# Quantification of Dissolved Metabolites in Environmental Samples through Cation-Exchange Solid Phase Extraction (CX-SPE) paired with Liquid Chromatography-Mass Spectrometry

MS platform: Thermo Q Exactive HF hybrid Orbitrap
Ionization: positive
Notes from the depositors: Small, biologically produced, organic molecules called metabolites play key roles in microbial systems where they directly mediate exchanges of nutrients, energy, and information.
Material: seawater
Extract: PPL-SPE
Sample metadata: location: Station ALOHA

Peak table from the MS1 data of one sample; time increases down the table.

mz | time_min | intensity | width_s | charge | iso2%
200.092 | 2.23 | 8.0e4 | 14 | - | -
245.113 | 2.23 | 8.0e4 | 18 | - | -
340.139 | 2.23 | 7.9e4 | 5 | - | -
164.071 | 2.23 | 7.8e4 | 15 | - | -
346.150 | 2.23 | 7.7e4 | 7 | - | -
338.171 | 2.23 | 7.6e4 | 5 | - | -
315.156 | 2.23 | 7.6e4 | 8 | - | -
329.171 | 2.23 | 7.5e4 | 7 | - | -
190.050 | 2.23 | 7.5e4 | 499 | - | -
283.165 | 2.23 | 7.3e4 | 8 | - | -
132.102 | 2.23 | 7.1e4 | 7 | - | -
138.055 | 2.25 | 1.7e5 | 5 | - | -
187.108 | 2.25 | 1.7e5 | 9 | - | -
234.134 | 2.25 | 1.7e5 | 5 | - | -
328.196 | 2.25 | 1.6e5 | 8 | - | -
174.112 | 2.25 | 1.5e5 | 13 | - | -
134.071 | 2.25 | 1.5e5 | 6 | - | -
238.108 | 2.25 | 1.5e5 | 6 | - | -
295.129 | 2.25 | 1.4e5 | 6 | - | -
229.118 | 2.25 | 1.4e5 | 12 | - | -
248.128 | 2.25 | 1.4e5 | 4 | - | -
380.172 | 2.25 | 1.3e5 | 8 | - | -
254.139 | 2.25 | 1.3e5 | 6 | - | -
264.144 | 2.25 | 1.3e5 | 5 | - | -
244.118 | 2.25 | 1.2e5 | 6 | - | -
111.044 | 2.25 | 1.2e5 | 6 | - | -
241.118 | 2.25 | 1.2e5 | 5 | - | -
231.134 | 2.25 | 1.2e5 | 31 | - | -
268.155 | 2.25 | 1.2e5 | 5 | - | -
304.175 | 2.25 | 1.2e5 | 9 | - | -
337.139 | 2.25 | 1.1e5 | 5 | - | -
283.129 | 2.25 | 1.1e5 | 7 | - | -
305.150 | 2.25 | 1.1e5 | 5 | - | -
286.166 | 2.25 | 1.1e5 | 6 | - | -
127.087 | 2.25 | 1.1e5 | 11 | - | -
214.144 | 2.25 | 1.1e5 | 14 | - | -
242.139 | 2.25 | 1.1e5 | 6 | - | -
292.138 | 2.25 | 1.0e5 | 6 | - | -
394.186 | 2.25 | 9.4e4 | 10 | - | -
241.107 | 2.25 | 9.4e4 | 4 | - | -
135.081 | 2.25 | 9.3e4 | 6 | - | -
234.113 | 2.25 | 9.3e4 | 5 | - | -
323.160 | 2.25 | 9.3e4 | 5 | - | -
306.155 | 2.25 | 9.2e4 | 5 | - | -
276.181 | 2.25 | 9.1e4 | 4 | - | -
397.197 | 2.25 | 8.8e4 | 40 | - | -
336.181 | 2.25 | 8.8e4 | 49 | - | -
312.201 | 2.25 | 8.7e4 | 5 | - | -
248.113 | 2.25 | 7.9e4 | 10 | - | -
226.144 | 2.25 | 7.8e4 | 7 | - | -
318.191 | 2.25 | 7.8e4 | 9 | - | -
286.176 | 2.25 | 7.8e4 | 6 | - | -
326.181 | 2.25 | 7.4e4 | 6 | - | -
396.166 | 2.25 | 7.1e4 | 47 | - | -
277.155 | 2.25 | 6.7e4 | 23 | - | -
128.071 | 2.25 | 6.7e4 | 11 | - | -
219.113 | 2.25 | 6.7e4 | 19 | - | -
346.207 | 2.26 | 1.2e5 | 6 | - | -
145.097 | 2.29 | 5.0e4 | 20 | - | -
578.274 | 2.29 | 4.1e4 | 13 | - | -
506.206 | 2.31 | 3.8e4 | 14 | - | -
137.071 | 2.31 | 3.6e4 | 28 | - | -
344.228 | 2.31 | 3.5e4 | 30 | - | -
422.184 | 2.33 | 9.3e4 | 25 | - | -
505.222 | 2.33 | 7.5e4 | 15 | - | -
656.253 | 2.33 | 5.6e4 | 20 | - | -
315.301 | 2.33 | 5.0e4 | 16 | - | -
214.127 | 2.33 | 3.7e4 | 18 | - | -
474.291 | 2.34 | 5.8e4 | 12 | 1 | -
126.077 | 2.34 | 4.1e4 | 11 | - | -
195.088 | 2.34 | 3.2e4 | 15 | - | -
120.056 | 2.34 | 2.6e4 | 6 | - | -
126.066 | 2.36 | 8.2e4 | 54 | - | -
297.181 | 2.36 | 4.7e4 | 13 | - | -
230.248 | 2.37 | 5.9e4 | 51 | - | -
211.295 | 2.37 | 3.7e4 | 8 | - | -
139.988 | 2.37 | 3.5e4 | 315 | - | -
212.900 | 2.37 | 3.4e4 | 8 | - | -
615.261 | 2.37 | 3.3e4 | 36 | - | -
154.098 | 2.37 | 2.6e4 | 46 | - | -
164.067 | 2.39 | 8.6e4 | 22 | - | -
329.280 | 2.39 | 4.9e4 | 22 | - | -
382.200 | 2.39 | 2.7e4 | 8 | - | -
422.203 | 2.39 | 2.5e4 | 8 | - | -
139.075 | 2.39 | 2.5e4 | 10 | - | -
89.108 | 2.40 | 4.6e4 | 31 | - | -
430.265 | 2.40 | 3.4e4 | 25 | - | -
102.055 | 2.42 | 3.0e4 | 26 | - | -
85.040 | 2.42 | 2.4e4 | 11 | - | -
153.077 | 2.42 | 2.1e4 | 14 | - | -
150.113 | 2.44 | 2.6e4 | 15 | - | -
224.100 | 2.44 | 2.3e4 | 26 | - | -
252.137 | 2.44 | 2.3e4 | 21 | - | -
420.121 | 2.45 | 8.5e4 | 31 | - | -
162.091 | 2.45 | 2.7e4 | 8 | - | -
140.986 | 2.45 | 2.5e4 | 14 | - | -
302.181 | 2.45 | 2.5e4 | 22 | - | -
119.086 | 2.45 | 2.2e4 | 23 | - | -
146.081 | 2.45 | 2.0e4 | 8 | - | -
540.535 | 2.45 | 2.0e4 | 6 | - | -
228.232 | 2.47 | 4.1e4 | 110 | - | -
139.098 | 2.47 | 2.7e4 | 26 | - | -
453.189 | 2.47 | 1.9e4 | 8 | - | -
141.066 | 2.47 | 1.9e4 | 15 | - | -
131.163 | 2.48 | 3.1e4 | 36 | - | -
449.338 | 2.48 | 2.6e4 | 15 | - | -
61.062 | 2.48 | 2.0e4 | 11 | - | -
172.153 | 2.48 | 2.0e4 | 6 | - | -
207.124 | 2.50 | 2.3e4 | 8 | - | -
176.092 | 2.51 | 2.7e4 | 18 | - | -
231.084 | 2.53 | 5.0e4 | 29 | - | -
156.077 | 2.53 | 4.1e4 | 89 | - | -
191.092 | 2.53 | 3.5e4 | 30 | - | -
236.082 | 2.53 | 2.7e4 | 19 | - | -
103.087 | 2.55 | 9.5e4 | 5 | - | -
210.106 | 2.55 | 4.7e4 | 21 | - | -
142.098 | 2.55 | 4.3e4 | 75 | - | -
208.118 | 2.55 | 4.2e4 | 47 | - | -
126.078 | 2.55 | 4.1e4 | 70 | - | -
79.042 | 2.55 | 4.0e4 | 313 | - | -
267.155 | 2.55 | 3.9e4 | 20 | - | -
255.163 | 2.55 | 3.4e4 | 22 | - | -
212.900 | 2.55 | 2.8e4 | 13 | - | -
211.295 | 2.55 | 2.8e4 | 8 | - | -
61.049 | 2.55 | 2.0e4 | 11 | - | -
152.107 | 2.55 | 1.9e4 | 8 | - | -
185.129 | 2.55 | 1.8e4 | 8 | - | -
326.181 | 2.56 | 2.4e4 | 20 | - | -
100.087 | 2.56 | 2.1e4 | 7 | - | -
96.045 | 2.58 | 1.5e5 | 23 | - | -
680.480 | 2.58 | 2.8e4 | 22 | - | -
391.189 | 2.58 | 2.3e4 | 14 | - | -
132.056 | 2.58 | 2.2e4 | 16 | - | -
212.165 | 2.58 | 2.0e4 | 14 | - | -
329.171 | 2.58 | 1.9e4 | 8 | - | -
358.234 | 2.58 | 1.7e4 | 8 | - | -
87.092 | 2.59 | 8.4e4 | 17 | - | -
89.072 | 2.59 | 5.8e4 | 25 | - | -
210.058 | 2.59 | 3.7e4 | 217 | - | -
145.076 | 2.59 | 2.6e4 | 56 | - | -
120.081 | 2.59 | 2.3e4 | 25 | - | -
141.102 | 2.59 | 1.9e4 | 8 | - | -
178.159 | 2.61 | 8.0e4 | 28 | - | -
112.062 | 2.61 | 4.0e4 | 24 | - | -
398.125 | 2.61 | 3.2e4 | 29 | - | -
186.185 | 2.61 | 3.1e4 | 265 | - | -
184.060 | 2.61 | 2.0e4 | 9 | - | -
148.112 | 2.61 | 1.9e4 | 6 | - | -
253.191 | 2.62 | 5.5e4 | 29 | - | -
114.055 | 2.62 | 2.4e4 | 27 | - | -
234.185 | 2.62 | 1.9e4 | 8 | - | -
227.565 | 2.62 | 1.8e4 | 13 | - | -
226.128 | 2.64 | 1.4e5 | 22 | - | -
202.180 | 2.64 | 3.8e4 | 22 | - | -
135.097 | 2.64 | 2.4e4 | 8 | - | -
244.133 | 2.64 | 2.0e4 | 10 | - | -
286.176 | 2.64 | 2.0e4 | 7 | - | -
460.270 | 2.65 | 5.6e4 | 233 | - | -
128.107 | 2.65 | 5.2e4 | 30 | - | -
186.149 | 2.65 | 3.6e4 | 24 | - | -
178.086 | 2.65 | 2.4e4 | 11 | - | -
388.254 | 2.65 | 2.1e4 | 8 | - | -
262.144 | 2.65 | 2.1e4 | 7 | - | -
147.080 | 2.65 | 1.9e4 | 8 | - | -
406.057 | 2.65 | 1.8e4 | 7 | - | -
137.082 | 2.67 | 7.0e4 | 16 | - | -
291.155 | 2.67 | 2.2e4 | 12 | - | -
135.055 | 2.70 | 3.4e4 | 15 | - | -
410.183 | 2.70 | 2.7e4 | 16 | - | -
158.118 | 2.70 | 2.5e4 | 22 | - | -
311.160 | 2.70 | 2.2e4 | 6 | - | -
493.327 | 2.70 | 2.2e4 | 14 | - | -
140.107 | 2.70 | 2.0e4 | 12 | - | -
243.112 | 2.72 | 8.7e4 | 10 | - | -
324.077 | 2.72 | 4.0e4 | 117 | - | -
179.118 | 2.72 | 2.4e4 | 20 | - | -
201.124 | 2.72 | 2.4e4 | 7 | - | -
126.055 | 2.72 | 1.9e4 | 8 | - | -
99.045 | 2.72 | 1.9e4 | 8 | - | -
371.092 | 2.73 | 3.8e4 | 241 | - | -
407.050 | 2.73 | 3.1e4 | 23 | - | -
484.058 | 2.73 | 2.2e4 | 7 | - | -
149.060 | 2.73 | 1.9e4 | 10 | - | -
146.060 | 2.75 | 3.1e4 | 18 | - | -
68.050 | 2.75 | 2.8e4 | 219 | - | -
318.155 | 2.75 | 2.4e4 | 11 | - | -
291.134 | 2.75 | 2.3e4 | 9 | - | -
410.374 | 2.75 | 2.2e4 | 11 | - | -
162.033 | 2.76 | 5.0e4 | 12 | - | -
143.082 | 2.76 | 4.4e4 | 94 | - | -
297.049 | 2.76 | 3.6e4 | 141 | - | -
366.211 | 2.76 | 3.1e4 | 25 | - | -
100.087 | 2.76 | 2.4e4 | 7 | - | -
127.050 | 2.76 | 2.2e4 | 4 | - | -
300.144 | 2.76 | 2.0e4 | 12 | - | -
283.165 | 2.76 | 1.9e4 | 10 | - | -
105.070 | 2.78 | 2.4e4 | 15 | - | -
158.097 | 2.78 | 2.2e4 | 47 | - | -
226.053 | 2.80 | 3.2e4 | 140 | - | -
202.217 | 2.80 | 2.9e4 | 42 | - | -
121.029 | 2.80 | 2.6e4 | 22 | - | -
280.121 | 2.80 | 2.1e4 | 8 | - | -
98.985 | 2.81 | 3.5e4 | 264 | - | -
680.995 | 2.83 | 6.5e4 | 20 | - | -
339.921 | 2.83 | 3.5e4 | 10 | - | -
459.896 | 2.83 | 3.0e4 | 5 | - | -
153.077 | 2.83 | 2.8e4 | 19 | - | -
198.185 | 2.83 | 2.3e4 | 18 | - | -
399.972 | 2.84 | 1.4e5 | 10 | - | -
149.014 | 2.84 | 1.3e5 | 12 | - | -
416.021 | 2.84 | 1.1e5 | 11 | - | -
464.993 | 2.84 | 9.1e4 | 11 | - | -
398.994 | 2.84 | 8.6e4 | 13 | - | -
519.947 | 2.84 | 8.6e4 | 7 | - | -
517.949 | 2.84 | 8.4e4 | 8 | - | -
189.020 | 2.84 | 8.2e4 | 10 | - | -
466.991 | 2.84 | 7.6e4 | 8 | - | -
620.944 | 2.84 | 5.7e4 | 8 | - | -
443.032 | 2.84 | 5.6e4 | 11 | - | -
152.949 | 2.84 | 5.5e4 | 9 | - | -
418.019 | 2.84 | 4.7e4 | 13 | - | -
121.966 | 2.84 | 4.0e4 | 12 | - | -
400.992 | 2.84 | 3.8e4 | 16 | - | -
386.976 | 2.84 | 3.8e4 | 12 | - | -
138.969 | 2.84 | 3.8e4 | 143 | - | -
191.018 | 2.84 | 3.6e4 | 10 | - | -
294.033 | 2.84 | 3.2e4 | 57 | - | -
445.030 | 2.84 | 3.0e4 | 8 | - | -
207.113 | 2.84 | 2.4e4 | 5 | - | -
324.846 | 2.86 | 1.6e5 | 6 | - | -
341.872 | 2.86 | 1.5e5 | 6 | - | -
322.848 | 2.86 | 1.3e5 | 6 | - | -
269.966 | 2.86 | 1.1e5 | 7 | - | -
339.874 | 2.86 | 1.0e5 | 6 | - | -
103.956 | 2.86 | 9.8e4 | 8 | - | -
181.033 | 2.86 | 9.2e4 | 8 | - | -
442.869 | 2.86 | 8.7e4 | 6 | - | -
326.844 | 2.86 | 8.4e4 | 6 | - | -
67.042 | 2.86 | 6.8e4 | 464 | - | -
343.870 | 2.86 | 6.3e4 | 6 | - | -
151.012 | 2.86 | 6.1e4 | 14 | - | -
237.946 | 2.86 | 5.0e4 | 6 | - | -
359.966 | 2.86 | 4.5e4 | 14 | - | -
219.899 | 2.86 | 4.2e4 | 9 | - | -
192.888 | 2.86 | 4.1e4 | 5 | - | -
239.945 | 2.86 | 4.1e4 | 6 | - | -
279.950 | 2.86 | 4.0e4 | 6 | - | -
221.897 | 2.86 | 3.6e4 | 4 | - | -
544.959 | 2.86 | 3.6e4 | 8 | - | -
194.887 | 2.86 | 3.3e4 | 5 | - | -
230.895 | 2.86 | 2.9e4 | 5 | - | -
461.894 | 2.86 | 2.4e4 | 5 | - | -
312.910 | 2.86 | 2.3e4 | 7 | - | -
151.033 | 2.86 | 2.2e4 | 9 | - | -
372.961 | 2.87 | 1.5e5 | 11 | - | -
678.997 | 2.87 | 1.5e5 | 15 | - | -
267.968 | 2.87 | 1.3e5 | 6 | - | -
116.107 | 2.87 | 1.0e5 | 20 | - | -
444.867 | 2.87 | 9.4e4 | 7 | - | -
384.978 | 2.87 | 8.6e4 | 11 | - | -
357.967 | 2.87 | 7.8e4 | 12 | - | -
504.918 | 2.87 | 5.0e4 | 7 | - | -
105.954 | 2.87 | 4.8e4 | 10 | - | -
277.952 | 2.87 | 4.7e4 | 6 | - | -
315.043 | 2.87 | 4.3e4 | 8 | - | -
546.958 | 2.87 | 3.7e4 | 6 | - | -
208.170 | 2.87 | 3.3e4 | 247 | - | -
145.979 | 2.87 | 3.2e4 | 7 | - | -
241.118 | 2.87 | 2.8e4 | 7 | - | -
298.176 | 2.87 | 2.8e4 | 14 | - | -
172.153 | 2.87 | 2.6e4 | 26 | - | -
154.947 | 2.87 | 2.4e4 | 4 | - | -
256.176 | 2.87 | 2.4e4 | 10 | - | -
666.001 | 2.87 | 2.2e4 | 6 | - | -
216.095 | 2.89 | 2.7e4 | 21 | - | -
244.134 | 2.89 | 2.3e4 | 13 | - | -
109.102 | 2.89 | 2.2e4 | 9 | - | -
178.986 | 2.89 | 2.0e4 | 9 | - | -
355.102 | 2.94 | 2.8e4 | 10 | - | -
139.018 | 2.94 | 2.3e4 | 9 | - | -
126.055 | 2.95 | 2.5e4 | 29 | - | -
300.165 | 2.95 | 2.0e4 | 5 | - | -
139.098 | 2.95 | 2.0e4 | 9 | - | -
259.165 | 2.97 | 3.6e4 | 80 | - | -
484.058 | 2.97 | 2.4e4 | 26 | - | -
207.113 | 2.97 | 2.1e4 | 9 | - | -
319.198 | 2.98 | 2.9e4 | 45 | - | -
170.081 | 2.98 | 2.6e4 | 25 | - | -
198.185 | 3.00 | 2.6e4 | 37 | - | -
82.066 | 3.00 | 2.2e4 | 20 | - | -
167.093 | 3.01 | 4.1e4 | 53 | - | -
245.113 | 3.01 | 2.1e4 | 9 | - | -
273.145 | 3.01 | 1.9e4 | 8 | - | -
224.100 | 3.03 | 2.6e4 | 21 | - | -
161.096 | 3.03 | 2.5e4 | 53 | - | -
325.140 | 3.03 | 2.2e4 | 8 | - | -
153.066 | 3.05 | 2.8e4 | 31 | - | -
663.454 | 3.05 | 2.3e4 | 8 | - | -
113.060 | 3.05 | 2.3e4 | 24 | - | -
438.179 | 3.05 | 2.1e4 | 12 | - | -
209.092 | 3.05 | 2.0e4 | 7 | - | -
431.385 | 3.06 | 5.6e4 | 237 | - | -
226.165 | 3.06 | 2.9e4 | 21 | - | -
168.096 | 3.06 | 2.5e4 | 15 | - | -
209.129 | 3.06 | 2.4e4 | 10 | - | -
371.229 | 3.06 | 2.0e4 | 15 | - | -
212.165 | 3.06 | 1.9e4 | 9 | - | -
245.079 | 3.06 | 1.8e4 | 7 | - | -
386.181 | 3.06 | 1.7e4 | 8 | - | -
82.946 | 3.06 | 1.7e4 | 5 | - | -
339.264 | 3.08 | 3.0e4 | 208 | - | -
119.086 | 3.08 | 2.8e4 | 6 | - | -
235.119 | 3.08 | 2.5e4 | 20 | - | -
179.118 | 3.08 | 2.2e4 | 11 | - | -
295.166 | 3.08 | 1.7e4 | 7 | - | -
120.056 | 3.09 | 4.6e4 | 18 | - | -
108.081 | 3.09 | 2.2e4 | 20 | - | -
149.060 | 3.09 | 1.8e4 | 6 | - | -
247.166 | 3.09 | 1.7e4 | 14 | - | -
148.097 | 3.11 | 2.6e4 | 25 | - | -
131.082 | 3.11 | 2.1e4 | 8 | - | -
131.075 | 3.12 | 6.4e4 | 13 | - | -
240.143 | 3.12 | 2.7e4 | 74 | - | -
336.147 | 3.12 | 2.6e4 | 12 | - | -
174.185 | 3.12 | 2.2e4 | 18 | - | -
410.374 | 3.12 | 2.0e4 | 13 | - | -
253.128 | 3.14 | 1.7e5 | 15 | - | -
175.039 | 3.14 | 8.4e4 | 14 | - | -
178.058 | 3.14 | 3.5e4 | 170 | - | -
105.070 | 3.14 | 2.9e4 | 10 | - | -
124.039 | 3.14 | 2.9e4 | 66 | - | -
105.037 | 3.14 | 2.7e4 | 12 | - | -
117.066 | 3.14 | 2.5e4 | 14 | - | -
212.900 | 3.14 | 2.3e4 | 6 | - | -
312.144 | 3.14 | 2.1e4 | 7 | - | -
270.155 | 3.16 | 9.6e4 | 14 | - | -
257.152 | 3.16 | 8.3e4 | 17 | - | -
112.062 | 3.16 | 4.2e4 | 16 | - | -
123.048 | 3.16 | 3.8e4 | 18 | - | -
197.092 | 3.16 | 3.2e4 | 59 | - | -
236.081 | 3.16 | 2.9e4 | 43 | - | -
120.081 | 3.16 | 2.8e4 | 27 | - | -
207.124 | 3.16 | 2.7e4 | 134 | - | -
211.295 | 3.16 | 2.5e4 | 9 | - | -
203.103 | 3.16 | 2.4e4 | 16 | - | -
109.102 | 3.16 | 2.2e4 | 7 | - | -
106.066 | 3.16 | 2.0e4 | 6 | - | -
224.128 | 3.17 | 2.6e4 | 51 | - | -
216.066 | 3.17 | 2.5e4 | 17 | - | -
140.986 | 3.17 | 2.5e4 | 33 | - | -
315.157 | 3.17 | 2.1e4 | 10 | - | -
181.107 | 3.19 | 3.5e4 | 31 | - | -
84.045 | 3.19 | 2.8e4 | 65 | - | -
318.170 | 3.19 | 2.6e4 | 20 | - | -
280.121 | 3.19 | 2.1e4 | 20 | - | -
186.222 | 3.20 | 4.5e4 | 68 | - | -
298.176 | 3.20 | 2.9e4 | 35 | - | -
154.098 | 3.20 | 2.4e4 | 17 | - | -
180.160 | 3.20 | 2.3e4 | 16 | - | -
194.129 | 3.20 | 2.2e4 | 4 | - | -
286.176 | 3.20 | 2.2e4 | 16 | - | -
578.274 | 3.20 | 2.1e4 | 5 | - | -
154.032 | 3.22 | 1.6e5 | 17 | - | -
141.066 | 3.22 | 3.2e4 | 83 | - | -
200.128 | 3.22 | 2.4e4 | 22 | - | -
217.107 | 3.22 | 2.2e4 | 11 | - | -
663.454 | 3.22 | 2.1e4 | 10 | - | -
253.118 | 3.23 | 2.5e4 | 21 | - | -
325.140 | 3.23 | 2.4e4 | 18 | - | -
322.150 | 3.23 | 2.4e4 | 21 | - | -
438.179 | 3.23 | 2.3e4 | 12 | - | -
78.956 | 3.23 | 2.1e4 | 7 | - | -
235.108 | 3.23 | 1.7e4 | 7 | - | -
204.124 | 3.25 | 2.6e4 | 26 | - | -
240.179 | 3.27 | 8.3e4 | 32 | - | -
139.098 | 3.27 | 2.9e4 | 11 | - | -
262.144 | 3.27 | 2.4e4 | 6 | - | -
708.512 | 3.27 | 2.3e4 | 15 | - | -
146.081 | 3.27 | 2.0e4 | 7 | - | -
227.558 | 3.27 | 1.9e4 | 6 | - | -
415.212 | 3.28 | 7.7e4 | 285 | - | -
209.154 | 3.28 | 3.8e4 | 200 | - | -
137.071 | 3.28 | 2.6e4 | 93 | - | -
251.055 | 3.28 | 2.5e4 | 17 | - | -
209.092 | 3.28 | 2.0e4 | 6 | - | -
300.202 | 3.28 | 1.9e4 | 9 | - | -
331.201 | 3.28 | 1.9e4 | 6 | - | -
281.186 | 3.30 | 3.0e4 | 66 | - | -
355.102 | 3.30 | 2.4e4 | 8 | - | -
406.204 | 3.30 | 2.2e4 | 8 | - | -
326.181 | 3.30 | 1.8e4 | 6 | - | -
329.171 | 3.31 | 2.8e4 | 13 | - | -
121.101 | 3.31 | 2.7e4 | 32 | - | -
540.535 | 3.31 | 2.5e4 | 31 | - | -
166.050 | 3.33 | 4.9e4 | 15 | - | -
100.087 | 3.33 | 1.9e4 | 11 | - | -
204.087 | 3.34 | 2.3e4 | 6 | - | -
163.087 | 3.34 | 2.2e4 | 12 | - | -
236.128 | 3.34 | 2.0e4 | 15 | - | -
398.125 | 3.36 | 2.9e4 | 52 | - | -
